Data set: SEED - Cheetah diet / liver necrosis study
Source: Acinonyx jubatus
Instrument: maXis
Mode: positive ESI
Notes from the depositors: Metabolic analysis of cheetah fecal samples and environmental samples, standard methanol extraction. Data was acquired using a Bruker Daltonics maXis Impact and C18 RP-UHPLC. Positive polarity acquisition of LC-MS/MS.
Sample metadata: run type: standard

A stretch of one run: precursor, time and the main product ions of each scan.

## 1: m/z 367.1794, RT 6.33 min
{164.9500, 11}
{178.9642, 28}
{180.9802, 19}
{182.9608, 18}
{194.9590, 15}
{196.9759, 58}
{198.9580, 11}
{198.9885, 8}
{200.9713, 28}
{212.9716, 15}
{214.9868, 100}
{215.9877, 13}
{216.9649, 14}
{216.9831, 17}
{230.9811, 33}
{232.9986, 17}
{234.9770, 13}
{248.9917, 9}

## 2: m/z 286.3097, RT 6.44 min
{84.9610, 10}
{85.1017, 7}
{222.0042, 4}
{226.8953, 4}
{268.2987, 11}
{284.3354, 8}
{286.3111, 100}

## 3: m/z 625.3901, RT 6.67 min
{477.9895, 5}
{540.0063, 12}
{558.0164, 4}
{622.0289, 100}
{623.0327, 28}
{625.3919, 6}

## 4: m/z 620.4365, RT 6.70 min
{125.9932, 4}
{289.9424, 6}
{331.9549, 9}
{351.9606, 8}
{353.9557, 6}
{391.9731, 5}
{393.9720, 19}
{395.9633, 5}
{413.9772, 13}
{415.9750, 15}
{416.9612, 4}
{455.9875, 19}
{475.9950, 23}
{477.9895, 40}
{540.0058, 100}
{541.0059, 9}
{558.0164, 27}
{559.0248, 4}

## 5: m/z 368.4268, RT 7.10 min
{283.2618, 2}
{324.3261, 16}
{325.3293, 11}
{368.4259, 100}

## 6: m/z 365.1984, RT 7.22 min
{149.9436, 29}
{179.0006, 98}
{194.9957, 33}
{197.0104, 41}
{213.0063, 82}
{229.0031, 100}
{230.0019, 34}
{231.0172, 29}
{299.1293, 26}
{310.8655, 30}
{324.3206, 25}

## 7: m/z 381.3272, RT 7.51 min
{77.0062, 4}
{111.0387, 10}
{113.0161, 5}
{127.0338, 12}
{129.0477, 21}
{145.0430, 11}
{347.2896, 3}
{363.3198, 17}
{364.3181, 6}
{365.2982, 7}
{381.3299, 100}

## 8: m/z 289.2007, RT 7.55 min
{104.9828, 11}
{118.9993, 21}
{121.0143, 100}
{122.0126, 15}
{122.9928, 12}
{126.9774, 5}
{137.0084, 100}
{138.0086, 12}
{138.9835, 10}
{139.0168, 5}
{153.0040, 67}
{154.0034, 11}
{155.0189, 34}
{156.9976, 7}
{166.0993, 5}
{171.0147, 56}
{172.0136, 13}
{173.0137, 9}

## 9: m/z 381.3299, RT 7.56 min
{95.0070, 2}
{111.0376, 14}
{113.0171, 4}
{114.0186, 1}
{127.0329, 8}
{129.0482, 37}
{131.0274, 4}
{145.0436, 19}
{345.2733, 3}
{347.2908, 4}
{348.2876, 2}
{363.3192, 16}
{364.3233, 5}
{365.3011, 6}
{366.3017, 2}
{381.3290, 100}

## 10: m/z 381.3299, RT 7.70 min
{95.0062, 2}
{111.0380, 16}
{112.0393, 2}
{113.0166, 4}
{127.0330, 9}
{129.0483, 29}
{130.0502, 3}
{131.0272, 3}
{145.0435, 17}
{146.0457, 2}
{345.2770, 2}
{347.2881, 5}
{348.2904, 2}
{363.3200, 15}
{364.3206, 4}
{365.2988, 8}
{366.3029, 2}
{381.3297, 100}

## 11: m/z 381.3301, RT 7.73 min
{95.0064, 1}
{111.0379, 13}
{112.0368, 1}
{113.0167, 4}
{127.0328, 8}
{129.0483, 23}
{130.0486, 3}
{131.0276, 4}
{145.0434, 17}
{146.0442, 1}
{167.0639, 1}
{347.2888, 5}
{348.2902, 1}
{363.3197, 15}
{364.3213, 3}
{365.2985, 5}
{366.3030, 1}
{381.3297, 100}

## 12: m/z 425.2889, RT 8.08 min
{135.1156, 6}
{425.2874, 100}

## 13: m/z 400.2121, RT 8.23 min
{103.9546, 11}
{105.9544, 17}
{121.9666, 100}
{123.9648, 46}
{131.9611, 54}
{133.9630, 14}
{144.9837, 37}
{146.9811, 18}
{162.9702, 22}
{164.9665, 9}
{203.0361, 10}
{205.0295, 12}
{207.0290, 11}
{259.1497, 13}
{279.2182, 10}
{317.1485, 9}
{333.2495, 19}
{334.2562, 11}

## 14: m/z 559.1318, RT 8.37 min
{73.0488, 5}
{223.0637, 9}
{224.0643, 11}
{225.0618, 13}
{227.0393, 6}
{268.9928, 5}
{281.0516, 6}
{283.0477, 5}
{286.0163, 4}
{287.0069, 9}
{299.0626, 9}
{300.0604, 6}
{301.0637, 6}
{311.2916, 4}
{355.0688, 8}
{357.0688, 21}
{358.0636, 8}
{559.1293, 100}

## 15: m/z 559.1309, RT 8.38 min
{223.0641, 8}
{224.0636, 4}
{225.0483, 6}
{225.0602, 7}
{227.0414, 5}
{268.9974, 4}
{282.0510, 4}
{283.0472, 6}
{285.0112, 6}
{286.0108, 4}
{287.0097, 7}
{299.0669, 6}
{300.0651, 4}
{301.0583, 8}
{355.0708, 5}
{357.0699, 18}
{358.0689, 4}
{559.1296, 100}

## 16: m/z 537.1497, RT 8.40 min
{73.0485, 14}
{207.0307, 9}
{223.0634, 52}
{224.0623, 14}
{225.0430, 33}
{226.0433, 9}
{266.9985, 33}
{267.9966, 9}
{281.0529, 15}
{282.0504, 10}
{285.0095, 53}
{286.0089, 13}
{287.0077, 9}
{299.0619, 43}
{355.0699, 100}
{356.0715, 31}
{357.0693, 25}
{371.1003, 17}

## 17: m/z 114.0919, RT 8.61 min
{69.0357, 6}
{74.9362, 5}
{86.0614, 100}
{87.0650, 11}
{98.0625, 11}
{112.0758, 9}
{114.0913, 79}

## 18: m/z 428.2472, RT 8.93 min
{103.9555, 32}
{105.9550, 20}
{121.9665, 100}
{123.9650, 28}
{131.9612, 27}
{133.9602, 18}
{142.1215, 10}
{144.9836, 24}
{146.9811, 25}
{162.9697, 21}
{164.9689, 14}
{176.9982, 16}
{205.0286, 15}
{207.0276, 10}
{287.1796, 27}
{288.1858, 13}
{289.1780, 9}
{311.2979, 8}

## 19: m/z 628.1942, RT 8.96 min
{73.0478, 8}
{223.0633, 52}
{224.0645, 9}
{225.0434, 25}
{266.9986, 18}
{281.0513, 17}
{285.0096, 33}
{286.0109, 8}
{299.0622, 39}
{300.0635, 12}
{341.0189, 11}
{355.0701, 100}
{356.0712, 40}
{357.0680, 21}
{359.0286, 20}
{371.1013, 23}
{372.1013, 11}
{429.0885, 9}

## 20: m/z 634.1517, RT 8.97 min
{223.0626, 6}
{224.0643, 4}
{225.0608, 6}
{281.0537, 3}
{286.0101, 4}
{287.0094, 6}
{288.0136, 4}
{299.0648, 4}
{300.0590, 3}
{301.0556, 4}
{302.0612, 5}
{355.0688, 7}
{356.0726, 8}
{357.0677, 18}
{358.0707, 15}
{359.0635, 6}
{374.0986, 3}
{634.1510, 100}

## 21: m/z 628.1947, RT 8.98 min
{73.0474, 14}
{223.0633, 55}
{224.0641, 13}
{225.0416, 29}
{266.9986, 22}
{281.0504, 22}
{285.0105, 40}
{286.0107, 11}
{287.0080, 10}
{299.0617, 53}
{300.0612, 13}
{301.0608, 11}
{341.0182, 9}
{355.0704, 100}
{356.0705, 37}
{357.0696, 19}
{359.0280, 23}
{371.1013, 23}

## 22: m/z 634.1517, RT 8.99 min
{223.0628, 8}
{224.0636, 11}
{225.0398, 9}
{283.2630, 9}
{309.2787, 8}
{311.3015, 13}
{356.0657, 8}
{357.0702, 20}
{358.0683, 18}
{634.1462, 100}

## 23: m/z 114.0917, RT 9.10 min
{69.0356, 4}
{86.0614, 82}
{87.0655, 6}
{114.0923, 100}

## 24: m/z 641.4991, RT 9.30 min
{133.0872, 8}
{193.1975, 5}
{210.9819, 7}
{283.2662, 11}
{284.2671, 7}
{311.2999, 7}
{312.2983, 9}
{638.5612, 6}
{638.6035, 6}
{639.3867, 6}
{641.4948, 100}

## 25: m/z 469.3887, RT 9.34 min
{466.5353, 4}
{467.4404, 5}
{469.3853, 100}

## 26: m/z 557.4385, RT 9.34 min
{185.1142, 29}
{186.1165, 7}
{281.0574, 3}
{311.2908, 10}
{312.2939, 5}
{313.2720, 3}
{355.0782, 4}
{393.2973, 30}
{394.3076, 11}
{555.4176, 4}
{557.4387, 100}

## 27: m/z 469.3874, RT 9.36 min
{184.8915, 7}
{466.4523, 4}
{467.3701, 3}
{467.4515, 5}
{469.3878, 100}

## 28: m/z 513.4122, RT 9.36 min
{237.1157, 4}
{241.9859, 5}
{260.0009, 5}
{281.2498, 5}
{283.2641, 5}
{510.5038, 16}
{511.4940, 8}
{513.4131, 100}

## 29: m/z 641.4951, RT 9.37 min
{283.2618, 28}
{284.2684, 6}
{284.8108, 4}
{311.2943, 17}
{339.2337, 5}
{393.3069, 5}
{641.4950, 100}

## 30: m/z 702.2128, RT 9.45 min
{223.0638, 41}
{224.0639, 9}
{225.0439, 19}
{266.9994, 13}
{281.0517, 22}
{285.0100, 24}
{297.0818, 10}
{299.0620, 40}
{300.0633, 8}
{341.0173, 20}
{355.0692, 100}
{356.0699, 33}
{357.0687, 18}
{359.0290, 34}
{360.0283, 12}
{371.1014, 24}
{429.0877, 23}
{430.0868, 9}
